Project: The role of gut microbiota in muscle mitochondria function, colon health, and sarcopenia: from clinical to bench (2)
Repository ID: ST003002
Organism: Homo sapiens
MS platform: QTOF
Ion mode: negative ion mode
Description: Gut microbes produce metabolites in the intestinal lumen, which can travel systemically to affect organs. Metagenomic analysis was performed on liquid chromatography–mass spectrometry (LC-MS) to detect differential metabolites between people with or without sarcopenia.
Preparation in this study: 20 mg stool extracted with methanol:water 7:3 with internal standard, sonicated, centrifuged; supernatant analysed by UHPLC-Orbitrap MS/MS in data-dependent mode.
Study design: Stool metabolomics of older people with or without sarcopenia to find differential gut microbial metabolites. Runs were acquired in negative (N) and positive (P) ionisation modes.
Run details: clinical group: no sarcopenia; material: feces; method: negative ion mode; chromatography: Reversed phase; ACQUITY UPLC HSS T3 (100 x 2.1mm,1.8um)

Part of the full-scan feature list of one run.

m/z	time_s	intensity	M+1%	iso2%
212.910	551	3.9e2	-	-
82.954	552	3.0e2	-	-
226.977	554	3.6e2	-	-
612.893	554	2.8e2	-	-
482.250	555	3.7e2	-	-
239.066	556	2.7e2	-	-
471.346	556	8.9e2	36	-
333.219	556	6.8e2	-	-
457.292	556	4.5e2	-	-
411.266	557	6.0e2	-	-
460.265	557	3.6e2	-	-
435.311	557	3.0e2	-	-
143.991	557	3.4e2	-	-
462.297	558	8.1e2	-	-
465.302	558	3.7e2	-	-
160.935	558	3.5e2	-	-
211.207	558	2.3e2	-	-
544.315	560	5.4e2	-	-
626.274	561	5.7e2	-	-
241.793	561	3.1e2	-	-
571.334	561	8.5e2	-	-
535.308	562	4.8e2	-	-
494.322	562	3.4e2	-	-
226.978	562	2.8e2	-	-
138.019	563	3.9e2	-	-
786.838	564	3.2e2	-	-
160.935	564	3.0e2	-	-
612.893	565	2.7e2	-	-
249.962	565	2.9e2	-	-
210.949	568	4.0e2	-	-
162.915	569	2.7e2	-	-
211.946	569	4.8e2	-	-
199.850	570	3.4e2	-	-
101.925	571	4.1e2	-	-
281.247	571	2.9e2	-	-
211.170	572	5.2e2	-	-
174.967	573	3.8e2	-	-
551.341	574	3.7e2	-	-
249.962	575	2.8e2	-	-
114.989	576	2.9e2	-	-
138.019	576	3.2e2	-	-
227.201	579	4.7e2	-	-
194.989	581	3.0e2	-	-
256.845	581	3.8e2	-	-
612.894	581	3.5e2	-	-
160.936	582	2.7e2	-	-
535.307	583	6.2e2	-	-
379.314	583	4.5e2	-	-
457.292	584	4.4e2	-	-
460.266	585	8.9e2	-	-
413.264	585	6.7e2	-	-
433.247	585	3.6e2	-	-
515.207	585	3.7e2	-	-
235.819	585	3.1e2	-	-
786.838	586	2.5e2	-	-
82.954	587	3.1e2	-	-
225.926	588	3.4e2	-	-
119.946	588	3.4e2	-	-
256.845	589	4.9e2	-	-
103.977	590	7.9e2	-	-
462.096	590	3.2e2	-	-
153.868	591	9.1e2	-	-
399.183	591	7.5e2	-	-
155.865	591	7.3e2	-	-
439.176	591	5.8e2	-	-
138.890	591	4.8e2	-	-
435.233	591	4.2e2	-	-
359.214	591	3.9e2	-	-
174.967	592	3.1e2	-	-
255.790	593	4.5e2	-	-
249.963	594	3.0e2	-	-
141.016	595	4.9e2	-	-
411.273	597	9.1e2	-	-
59.015	597	5.6e2	-	-
387.228	597	5.5e2	-	-
465.302	597	3.9e2	-	-
101.925	597	3.9e2	-	-
197.962	598	5.8e2	-	-
245.894	600	3.7e2	-	-
225.926	602	2.8e2	-	-
265.147	603	5.0e2	-	-
311.168	604	3.7e2	-	-
227.201	604	6.5e2	-	-
119.948	604	3.7e2	-	-
786.839	604	2.9e2	-	-
335.216	605	3.4e2	-	-
382.220	606	6.4e2	-	-
379.245	606	5.8e2	-	-
217.854	607	3.2e2	-	-
249.962	610	4.3e2	-	-
141.016	610	3.0e2	-	-
311.167	610	3.0e2	-	-
251.200	613	3.5e2	-	-
768.861	613	4.5e2	-	-
201.906	614	9.0e2	-	-
253.794	614	6.1e2	-	-
241.216	614	3.3e2	-	-
786.839	615	3.1e2	-	-
174.967	616	3.0e2	-	-
101.925	616	3.5e2	-	-
